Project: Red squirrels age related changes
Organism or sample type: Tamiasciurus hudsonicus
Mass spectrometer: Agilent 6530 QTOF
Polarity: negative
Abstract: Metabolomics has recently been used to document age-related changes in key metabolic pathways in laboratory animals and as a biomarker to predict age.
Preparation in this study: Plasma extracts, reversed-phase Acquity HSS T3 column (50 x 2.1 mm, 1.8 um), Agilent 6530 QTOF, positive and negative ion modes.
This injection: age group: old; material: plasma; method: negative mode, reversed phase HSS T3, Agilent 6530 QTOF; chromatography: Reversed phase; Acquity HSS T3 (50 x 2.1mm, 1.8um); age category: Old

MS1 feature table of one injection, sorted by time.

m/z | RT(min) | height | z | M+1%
968.542 | 23.15 | 5.0e3 | 1 | 56
880.555 | 23.15 | 1.8e3 | - | -
906.560 | 23.15 | 1.5e3 | 1 | 57
423.230 | 23.16 | 1.3e3 | - | -
872.558 | 23.17 | 3.1e3 | 1 | 58
159.947 | 23.17 | 1.7e3 | - | -
132.939 | 23.18 | 1.3e3 | - | -
952.562 | 23.18 | 1.2e3 | - | -
129.936 | 23.19 | 5.2e3 | - | -
231.931 | 23.19 | 2.5e3 | - | -
428.190 | 23.19 | 1.9e3 | - | -
136.888 | 23.19 | 1.7e3 | - | -
165.893 | 23.19 | 1.5e3 | - | -
972.562 | 23.19 | 1.3e3 | - | -
173.926 | 23.20 | 6.0e3 | - | -
173.958 | 23.20 | 4.0e3 | - | -
163.897 | 23.20 | 3.7e3 | - | -
119.908 | 23.20 | 2.9e3 | - | -
362.944 | 23.20 | 2.6e3 | 1 | 34
970.552 | 23.20 | 2.4e3 | - | -
203.973 | 23.20 | 1.6e3 | - | -
802.542 | 23.20 | 1.5e3 | - | -
115.956 | 23.20 | 1.5e3 | - | -
946.569 | 23.21 | 4.5e3 | 1 | 57
333.281 | 23.21 | 2.2e3 | - | -
470.198 | 23.21 | 6.3e3 | - | -
868.551 | 23.21 | 5.6e3 | 1 | 52
840.539 | 23.21 | 5.2e3 | - | -
846.551 | 23.21 | 4.4e3 | 1 | 51
601.205 | 23.21 | 3.1e3 | - | -
587.204 | 23.21 | 2.6e3 | - | -
487.227 | 23.21 | 1.4e3 | - | -
931.571 | 23.21 | 1.3e3 | - | -
790.531 | 23.22 | 3.7e3 | 1 | 58
932.751 | 23.23 | 7.0e3 | 1 | 74
796.514 | 23.23 | 6.4e3 | 1 | 46
708.465 | 23.23 | 5.4e3 | 1 | 73
402.166 | 23.23 | 4.0e3 | 1 | 41
419.239 | 23.23 | 3.3e3 | - | -
746.501 | 23.23 | 3.3e3 | - | -
947.742 | 23.23 | 2.5e3 | 1 | 54
729.626 | 23.23 | 2.5e3 | 1 | 60
828.511 | 23.23 | 2.3e3 | - | -
946.728 | 23.23 | 2.1e3 | - | -
680.492 | 23.23 | 2.0e3 | - | -
936.747 | 23.23 | 1.9e3 | - | -
698.475 | 23.23 | 1.8e3 | - | -
423.220 | 23.23 | 1.5e3 | - | -
567.537 | 23.24 | 6.7e3 | 1 | 42
398.214 | 23.24 | 5.1e3 | 1 | 37
319.240 | 23.24 | 3.9e3 | - | -
657.507 | 23.24 | 2.6e3 | - | -
463.326 | 23.24 | 2.4e3 | - | -
661.440 | 23.24 | 1.9e3 | - | -
673.456 | 23.24 | 1.9e3 | 1 | 32
648.464 | 23.24 | 1.7e3 | 1 | 51
667.463 | 23.24 | 1.6e3 | - | -
659.439 | 23.24 | 1.5e3 | 1 | 55
889.755 | 23.24 | 1.5e3 | - | -
895.770 | 23.24 | 1.4e3 | 1 | 58
413.216 | 23.25 | 2.5e3 | - | -
607.390 | 23.25 | 2.3e3 | - | -
666.465 | 23.25 | 2.1e3 | - | -
431.196 | 23.26 | 5.7e3 | 1 | 27
892.525 | 23.26 | 2.6e3 | 1 | 49
471.201 | 23.26 | 2.3e3 | - | -
808.526 | 23.27 | 8.1e3 | 1 | 47
887.558 | 23.27 | 4.8e3 | - | -
970.533 | 23.27 | 2.1e3 | 1 | 53
954.539 | 23.27 | 1.7e3 | 1 | 47
730.505 | 23.27 | 1.5e3 | 1 | 53
841.542 | 23.28 | 2.7e3 | - | -
898.546 | 23.29 | 2.1e3 | 1 | 64
948.541 | 23.29 | 1.3e3 | - | -
772.514 | 23.30 | 4.8e3 | 1 | 50
926.550 | 23.31 | 3.2e3 | 1 | 62
720.503 | 23.31 | 2.2e3 | - | -
849.534 | 23.31 | 1.8e3 | - | -
770.514 | 23.31 | 1.4e3 | - | -
438.209 | 23.31 | 6.2e3 | - | -
882.552 | 23.31 | 4.8e3 | 1 | 58
624.426 | 23.31 | 3.5e3 | 1 | 32
409.206 | 23.31 | 3.2e3 | - | -
439.215 | 23.31 | 3.0e3 | 1 | 35
496.216 | 23.31 | 2.7e3 | 1 | 44
746.515 | 23.31 | 2.6e3 | 1 | 54
721.496 | 23.31 | 2.6e3 | 1 | 44
359.295 | 23.31 | 1.8e3 | - | -
410.208 | 23.31 | 1.7e3 | - | -
424.230 | 23.31 | 1.6e3 | 1 | 43
627.225 | 23.31 | 1.3e3 | 1 | 45
536.374 | 23.31 | 1.3e3 | - | -
902.570 | 23.32 | 5.8e3 | - | -
890.554 | 23.32 | 1.8e3 | - | -
950.545 | 23.32 | 1.3e3 | 1 | 42
930.568 | 23.33 | 6.6e3 | 1 | 44
774.529 | 23.33 | 5.0e3 | 1 | 52
693.494 | 23.33 | 1.9e3 | 1 | 48
912.562 | 23.34 | 3.3e3 | 1 | 53
920.562 | 23.34 | 3.2e3 | 1 | 35
756.518 | 23.34 | 3.1e3 | 1 | 46
609.418 | 23.34 | 1.3e3 | - | -
828.539 | 23.35 | 1.3e3 | 1 | 54
467.329 | 23.36 | 1.9e3 | - | -
986.536 | 23.36 | 1.5e3 | - | -
650.438 | 23.36 | 1.4e3 | 1 | 58
892.561 | 23.36 | 1.5e3 | 1 | 50
650.444 | 23.36 | 1.2e3 | 1 | 67
904.578 | 23.37 | 3.2e3 | 1 | 54
952.541 | 23.37 | 1.9e3 | - | -
990.522 | 23.37 | 1.3e3 | 1 | 59
837.566 | 23.38 | 4.2e3 | - | -
996.542 | 23.38 | 2.9e3 | - | -
838.551 | 23.38 | 2.7e3 | - | -
826.543 | 23.38 | 1.7e3 | 1 | 54
830.537 | 23.38 | 1.7e3 | - | -
905.580 | 23.38 | 1.5e3 | - | -
231.931 | 23.39 | 4.1e3 | - | -
203.972 | 23.39 | 3.0e3 | 1 | 24
348.947 | 23.39 | 2.5e3 | - | -
916.554 | 23.39 | 2.3e3 | 1 | 62
363.948 | 23.39 | 1.7e3 | - | -
171.946 | 23.39 | 1.6e3 | - | -
794.530 | 23.39 | 1.4e3 | 1 | 63
215.959 | 23.39 | 1.3e3 | - | -
449.315 | 23.39 | 1.3e3 | - | -
856.537 | 23.39 | 1.3e3 | - | -
454.206 | 23.39 | 1.3e3 | - | -
173.925 | 23.40 | 8.3e3 | - | -
129.936 | 23.40 | 6.7e3 | - | -
173.958 | 23.40 | 6.5e3 | - | -
492.362 | 23.40 | 2.2e3 | - | -
428.187 | 23.40 | 2.1e3 | 1 | 35
691.485 | 23.40 | 1.6e3 | 1 | 47
376.927 | 23.40 | 1.4e3 | 1 | 38
449.312 | 23.40 | 1.4e3 | - | -
997.543 | 23.41 | 1.6e3 | - | -
776.541 | 23.41 | 1.4e3 | - | -
809.518 | 23.41 | 1.3e3 | - | -
806.513 | 23.42 | 5.8e3 | 1 | 53
832.556 | 23.42 | 5.3e3 | 1 | 53
952.529 | 23.42 | 2.3e3 | 1 | 80
821.569 | 23.43 | 2.4e3 | - | -
822.549 | 23.43 | 1.5e3 | - | -
810.534 | 23.43 | 1.4e3 | - | -
711.500 | 23.43 | 1.4e3 | - | -
470.234 | 23.44 | 4.6e3 | 1 | 41
870.577 | 23.44 | 1.9e3 | - | -
569.340 | 23.44 | 1.5e3 | - | -
335.295 | 23.44 | 1.4e3 | - | -
297.279 | 23.45 | 4.2e3 | - | -
874.564 | 23.45 | 2.8e3 | 1 | 47
770.529 | 23.45 | 1.7e3 | 1 | 51
433.235 | 23.45 | 1.5e3 | - | -
890.572 | 23.45 | 1.5e3 | 1 | 51
426.208 | 23.45 | 1.4e3 | - | -
954.563 | 23.46 | 3.3e3 | 1 | 49
872.569 | 23.46 | 3.0e3 | - | -
879.566 | 23.46 | 1.3e3 | - | -
593.407 | 23.47 | 2.4e3 | 1 | 40
866.559 | 23.47 | 2.2e3 | 1 | 60
944.555 | 23.47 | 1.4e3 | 1 | 58
849.544 | 23.48 | 1.7e3 | - | -
583.365 | 23.48 | 1.6e3 | - | -
926.541 | 23.49 | 3.9e3 | 1 | 49
910.551 | 23.49 | 3.8e3 | 1 | 57
462.370 | 23.49 | 2.6e3 | - | -
978.531 | 23.49 | 1.6e3 | 1 | 55
994.522 | 23.49 | 1.6e3 | 1 | 51
311.168 | 23.49 | 1.5e3 | - | -
165.896 | 23.50 | 1.9e3 | - | -
115.956 | 23.50 | 1.7e3 | - | -
102.947 | 23.50 | 1.5e3 | - | -
423.228 | 23.51 | 2.4e3 | 1 | 22
219.954 | 23.51 | 1.3e3 | - | -
194.925 | 23.51 | 1.3e3 | - | -
716.492 | 23.51 | 1.8e3 | 1 | 59
830.559 | 23.53 | 2.3e3 | - | -
920.545 | 23.54 | 3.9e3 | - | -
159.947 | 23.54 | 2.3e3 | - | -
948.530 | 23.54 | 1.9e3 | 1 | 63
992.540 | 23.54 | 1.9e3 | 1 | 59
988.527 | 23.54 | 1.8e3 | 1 | 50
619.421 | 23.55 | 2.4e3 | 1 | 46
866.576 | 23.55 | 1.5e3 | 1 | 42
756.520 | 23.55 | 1.5e3 | 1 | 71
998.556 | 23.56 | 5.0e3 | - | -
922.545 | 23.56 | 2.2e3 | - | -
188.950 | 23.56 | 1.3e3 | - | -
607.390 | 23.56 | 4.6e3 | 1 | 29
693.495 | 23.57 | 4.5e3 | 1 | 44
760.546 | 23.57 | 2.3e3 | 1 | 67
695.507 | 23.57 | 2.0e3 | 1 | 41
597.360 | 23.57 | 1.6e3 | 1 | 35
856.555 | 23.57 | 1.5e3 | - | -
758.536 | 23.59 | 5.9e3 | 1 | 50
982.561 | 23.60 | 2.9e3 | 1 | 66
904.552 | 23.60 | 2.1e3 | 1 | 64
770.541 | 23.60 | 1.8e3 | - | -
976.546 | 23.60 | 1.3e3 | 1 | 56
461.364 | 23.61 | 1.8e3 | - | -
148.933 | 23.61 | 1.3e3 | - | -
778.566 | 23.61 | 2.9e3 | 1 | 47
497.340 | 23.61 | 1.6e3 | 1 | 37
818.555 | 23.62 | 7.9e3 | 1 | 52
798.532 | 23.62 | 3.4e3 | 1 | 55
910.571 | 23.62 | 1.9e3 | - | -
171.947 | 23.62 | 1.7e3 | - | -
732.564 | 23.62 | 1.5e3 | 1 | 64
928.548 | 23.62 | 1.4e3 | - | -
890.591 | 23.62 | 1.4e3 | - | -
972.534 | 23.62 | 1.4e3 | 1 | 57
768.537 | 23.62 | 1.3e3 | 1 | 67
878.565 | 23.63 | 3.8e3 | 1 | 47
102.947 | 23.63 | 1.3e3 | - | -
667.472 | 23.63 | 1.3e3 | 1 | 39
954.567 | 23.64 | 8.1e3 | 1 | 53
876.554 | 23.64 | 6.5e3 | 1 | 51
808.529 | 23.64 | 1.6e3 | 1 | 51
782.534 | 23.64 | 1.6e3 | 1 | 57
677.501 | 23.64 | 1.5e3 | 1 | 46
577.414 | 23.64 | 1.3e3 | - | -
938.573 | 23.65 | 2.2e3 | 1 | 52
944.546 | 23.65 | 1.7e3 | 1 | 70
898.576 | 23.65 | 1.4e3 | - | -
379.282 | 23.66 | 3.6e3 | 1 | 34
440.223 | 23.66 | 3.5e3 | 1 | 47
498.230 | 23.66 | 3.3e3 | 1 | 42
918.567 | 23.66 | 2.4e3 | 1 | 53
709.503 | 23.66 | 2.1e3 | 1 | 49
787.521 | 23.66 | 2.0e3 | 1 | 55
470.263 | 23.66 | 1.8e3 | 1 | 36
461.221 | 23.66 | 1.5e3 | - | -
908.538 | 23.66 | 1.3e3 | 1 | 57
459.226 | 23.67 | 3.5e3 | - | -
750.544 | 23.67 | 2.8e3 | 1 | 46
615.233 | 23.67 | 2.1e3 | 1 | 39
629.236 | 23.67 | 1.8e3 | - | -
683.465 | 23.67 | 1.7e3 | 1 | 63
749.542 | 23.67 | 1.4e3 | - | -
630.241 | 23.67 | 1.3e3 | - | -
794.535 | 23.67 | 1.3e3 | - | -
474.223 | 23.67 | 1.2e3 | - | -
840.539 | 23.68 | 4.0e3 | 1 | 51
720.533 | 23.68 | 3.8e3 | 1 | 36
226.977 | 23.69 | 1.4e3 | - | -
652.455 | 23.71 | 4.0e3 | 1 | 37
865.597 | 23.71 | 2.6e3 | - | -
876.586 | 23.72 | 4.1e3 | - | -
836.544 | 23.72 | 3.9e3 | - | -
956.583 | 23.72 | 2.7e3 | 1 | 61
903.540 | 23.72 | 1.5e3 | - | -
363.949 | 23.72 | 1.3e3 | - | -
752.543 | 23.73 | 2.8e3 | 1 | 51
337.311 | 23.74 | 8.0e3 | 1 | 23
510.266 | 23.74 | 4.7e3 | 1 | 45
762.567 | 23.74 | 4.7e3 | 1 | 52
872.600 | 23.74 | 3.8e3 | 1 | 49
932.579 | 23.74 | 1.4e3 | 1 | 54
557.458 | 23.75 | 3.1e3 | 1 | 43
764.549 | 23.75 | 1.3e3 | - | -
772.555 | 23.76 | 3.7e3 | 1 | 46
813.538 | 23.76 | 4.6e3 | 1 | 51
735.521 | 23.76 | 4.3e3 | 1 | 47
822.562 | 23.76 | 2.7e3 | 1 | 43
884.563 | 23.76 | 2.5e3 | - | -
866.575 | 23.76 | 2.0e3 | 1 | 54
881.535 | 23.76 | 1.9e3 | 1 | 67
718.504 | 23.76 | 1.5e3 | 1 | 73
868.571 | 23.77 | 7.7e3 | 1 | 58
936.557 | 23.77 | 1.7e3 | 1 | 53
980.547 | 23.78 | 3.2e3 | 1 | 51
902.538 | 23.78 | 3.0e3 | - | -
906.608 | 23.78 | 1.6e3 | 1 | 52
970.521 | 23.78 | 1.4e3 | - | -
896.587 | 23.79 | 1.3e3 | 1 | 68
818.555 | 23.80 | 3.1e3 | - | -
765.575 | 23.81 | 6.1e3 | 1 | 51
755.544 | 23.81 | 1.4e3 | - | -
760.554 | 23.81 | 6.4e3 | 1 | 48
848.599 | 23.81 | 4.8e3 | 1 | 48
595.289 | 23.81 | 4.7e3 | 1 | 34
775.558 | 23.81 | 1.4e3 | - | -
138.895 | 23.81 | 1.3e3 | - | -
916.579 | 23.81 | 1.3e3 | - | -
619.289 | 23.82 | 7.8e3 | - | -
611.409 | 23.82 | 4.2e3 | 1 | 47
890.605 | 23.82 | 3.3e3 | 1 | 49
750.530 | 23.82 | 2.8e3 | 1 | 46
363.945 | 23.82 | 1.6e3 | - | -
685.480 | 23.83 | 2.9e3 | 1 | 42
820.568 | 23.84 | 3.6e3 | 1 | 50
695.509 | 23.84 | 3.5e3 | 1 | 44
874.607 | 23.84 | 1.5e3 | 1 | 67
620.293 | 23.85 | 2.8e3 | - | -
391.289 | 23.85 | 1.4e3 | - | -
255.233 | 23.85 | 1.2e3 | - | -
876.557 | 23.86 | 4.3e3 | 1 | 53
889.590 | 23.86 | 1.7e3 | - | -
832.576 | 23.86 | 1.7e3 | - | -
954.567 | 23.86 | 6.9e3 | 1 | 55
723.522 | 23.86 | 5.6e3 | 1 | 40
869.537 | 23.86 | 2.4e3 | - | -
944.539 | 23.86 | 1.8e3 | 1 | 59
859.518 | 23.86 | 1.5e3 | - | -
801.538 | 23.87 | 5.3e3 | 1 | 51
763.558 | 23.87 | 2.9e3 | 1 | 50
791.513 | 23.87 | 1.7e3 | - | -
134.892 | 23.89 | 3.9e3 | - | -
164.923 | 23.89 | 1.4e3 | - | -
118.925 | 23.90 | 1.5e3 | - | -
153.869 | 23.91 | 1.9e3 | - | -
376.926 | 23.91 | 1.7e3 | - | -
606.486 | 23.91 | 1.3e3 | 1 | 54
163.898 | 23.91 | 6.8e3 | - | -
165.895 | 23.91 | 2.7e3 | - | -
128.949 | 23.91 | 2.4e3 | - | -
110.976 | 23.91 | 2.3e3 | - | -
669.486 | 23.91 | 2.3e3 | 1 | 46
121.905 | 23.91 | 2.2e3 | - | -
102.948 | 23.91 | 2.0e3 | - | -
679.515 | 23.91 | 1.9e3 | 1 | 47
98.939 | 23.91 | 1.8e3 | - | -
187.873 | 23.91 | 1.4e3 | - | -
929.542 | 23.91 | 1.3e3 | - | -
119.908 | 23.92 | 5.4e3 | - | -
293.179 | 23.92 | 5.3e3 | 1 | 18
174.956 | 23.92 | 4.7e3 | - | -
860.556 | 23.92 | 3.1e3 | - | -
938.572 | 23.92 | 3.0e3 | 1 | 59
798.541 | 23.92 | 2.8e3 | 1 | 48
755.406 | 23.92 | 2.1e3 | 1 | 46
477.308 | 23.92 | 1.5e3 | 1 | 42
115.920 | 23.92 | 1.5e3 | - | -
311.168 | 23.92 | 1.3e3 | - | -
248.961 | 23.93 | 5.2e3 | - | -
180.972 | 23.93 | 2.3e3 | - | -
351.187 | 23.93 | 2.0e3 | - | -
316.935 | 23.93 | 1.8e3 | - | -
211.917 | 23.93 | 1.6e3 | - | -
477.302 | 23.93 | 1.6e3 | 1 | 42
203.884 | 23.93 | 1.2e3 | - | -
134.865 | 23.94 | 3.0e3 | - | -
242.943 | 23.94 | 1.9e3 | - | -
574.459 | 23.94 | 1.4e3 | - | -
565.371 | 23.95 | 4.1e3 | - | -
764.506 | 23.95 | 3.1e3 | - | -
132.868 | 23.95 | 2.8e3 | - | -
160.841 | 23.95 | 1.8e3 | - | -
567.370 | 23.95 | 1.7e3 | 1 | 45
848.565 | 23.95 | 1.7e3 | - | -
766.516 | 23.95 | 1.7e3 | - | -
910.528 | 23.95 | 1.4e3 | - | -
668.580 | 23.95 | 1.3e3 | - | -
842.525 | 23.96 | 3.4e3 | 1 | 50
201.889 | 23.96 | 2.0e3 | - | -
162.839 | 23.96 | 1.9e3 | - | -
207.836 | 23.96 | 1.8e3 | - | -
136.893 | 23.96 | 2.7e3 | - | -
205.840 | 23.96 | 2.2e3 | - | -
352.917 | 23.96 | 1.9e3 | - | -
832.510 | 23.96 | 1.4e3 | - | -
348.948 | 23.97 | 2.8e3 | - | -
786.551 | 23.97 | 1.6e3 | 1 | 49
362.946 | 23.98 | 4.5e3 | - | -
164.921 | 23.98 | 1.4e3 | - | -
816.521 | 24.00 | 1.6e3 | 1 | 50
882.510 | 24.00 | 1.4e3 | - | -
351.325 | 24.00 | 1.4e3 | - | -
759.561 | 24.00 | 1.4e3 | 1 | 67
892.533 | 24.01 | 4.5e3 | 1 | 54
814.518 | 24.01 | 3.0e3 | - | -
207.923 | 24.01 | 2.6e3 | - | -
960.519 | 24.01 | 1.8e3 | - | -
221.903 | 24.02 | 1.5e3 | - | -
148.930 | 24.02 | 1.3e3 | - | -
138.894 | 24.02 | 1.3e3 | - | -
846.588 | 24.03 | 8.3e3 | 1 | 54
836.553 | 24.03 | 2.0e3 | 1 | 56
914.578 | 24.03 | 1.8e3 | 1 | 62
363.947 | 24.03 | 1.7e3 | - | -
487.305 | 24.03 | 1.5e3 | - | -
148.932 | 24.03 | 1.4e3 | - | -
746.536 | 24.03 | 1.3e3 | - | -
433.233 | 24.03 | 1.3e3 | - | -
428.188 | 24.04 | 1.8e3 | 1 | 47
383.353 | 24.04 | 1.5e3 | 1 | 29
207.837 | 24.04 | 1.5e3 | - | -
194.925 | 24.04 | 1.3e3 | - | -
762.533 | 24.05 | 2.1e3 | 1 | 57
871.589 | 24.05 | 2.0e3 | - | -
926.501 | 24.05 | 1.3e3 | 1 | 45
868.536 | 24.06 | 7.3e3 | 1 | 55
790.518 | 24.06 | 6.1e3 | 1 | 45
936.525 | 24.06 | 2.8e3 | 1 | 55
859.525 | 24.06 | 1.8e3 | - | -
888.561 | 24.06 | 1.2e3 | - | -
820.566 | 24.07 | 1.8e3 | 1 | 61
807.527 | 24.08 | 2.2e3 | 1 | 51
742.539 | 24.08 | 2.1e3 | 1 | 63
